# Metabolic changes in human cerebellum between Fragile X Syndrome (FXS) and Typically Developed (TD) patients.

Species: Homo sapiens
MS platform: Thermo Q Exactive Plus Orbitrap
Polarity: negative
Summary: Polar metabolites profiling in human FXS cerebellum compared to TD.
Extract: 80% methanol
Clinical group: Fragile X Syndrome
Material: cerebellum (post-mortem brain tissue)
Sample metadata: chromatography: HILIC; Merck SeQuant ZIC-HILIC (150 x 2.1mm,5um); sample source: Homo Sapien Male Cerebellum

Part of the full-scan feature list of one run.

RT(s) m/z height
930 200.057 3.4e4
930 160.062 3.1e4
930 108.055 2.6e4
930 127.014 2.5e4
930 125.071 2.0e4
930 143.034 1.9e4
930 93.016 1.9e4
931 147.027 2.2e4
933 116.071 2.7e4
933 183.102 2.0e4
934 97.028 3.8e4
934 116.932 2.6e4
934 200.957 2.4e4
936 92.928 1.8e5
936 91.029 1.8e5
936 138.066 7.5e4
936 202.073 7.1e4
936 146.035 5.9e4
936 152.046 5.9e4
936 113.034 5.5e4
936 135.030 3.7e4
936 174.915 3.2e4
936 174.066 2.9e4
936 155.070 2.6e4
936 230.068 2.0e4
937 131.035 1.5e5
937 110.035 8.1e4
937 198.078 5.0e4
937 108.055 2.3e4
937 138.019 1.9e4
939 188.057 5.2e4
939 214.073 4.1e4
939 74.989 2.4e4
939 137.939 2.4e4
939 108.044 2.2e4
939 125.060 2.1e4
939 240.089 2.1e4
940 140.071 2.7e4
940 133.065 2.1e4
942 95.979 2.5e4
942 116.931 2.1e4
942 137.023 2.0e4
943 182.864 2.0e4
944 91.029 1.2e5
944 114.950 3.1e4
944 176.046 2.3e4
947 114.933 1.9e5
949 152.045 6.3e4
949 164.863 4.7e4
949 160.062 3.3e4
949 174.066 2.8e4
949 203.093 2.1e4
950 91.029 1.3e5
950 214.073 3.3e4
950 176.057 2.7e4
950 116.923 2.6e4
950 191.093 2.4e4
950 203.057 2.3e4
950 220.178 2.1e4
952 134.894 1.2e5
952 124.039 2.7e4
952 213.089 2.3e4
955 162.959 8.7e4
956 99.007 2.6e4
956 201.113 2.2e4
956 83.013 2.0e4
957 116.932 2.6e4
957 76.003 2.6e4
957 172.969 2.4e4
957 115.014 2.1e4
957 84.019 2.0e4
959 111.044 2.2e4
959 158.089 2.1e4
960 114.933 1.9e5
960 84.008 1.4e5
960 107.049 2.4e4
960 138.019 2.0e4
962 135.066 2.5e4
963 210.078 4.8e4
963 97.028 3.6e4
963 122.032 2.5e4
963 226.844 2.2e4
965 172.062 1.1e5
965 93.008 1.0e5
965 119.024 1.0e5
965 133.040 7.1e4
965 201.077 7.0e4
965 228.089 6.8e4
965 214.073 6.4e4
965 178.061 6.4e4
965 191.057 6.2e4
965 205.073 5.7e4
965 193.072 5.6e4
965 204.088 5.1e4
965 200.057 5.1e4
965 158.046 5.0e4
965 179.057 4.8e4
965 147.029 4.7e4
965 225.089 4.6e4
965 160.062 4.6e4
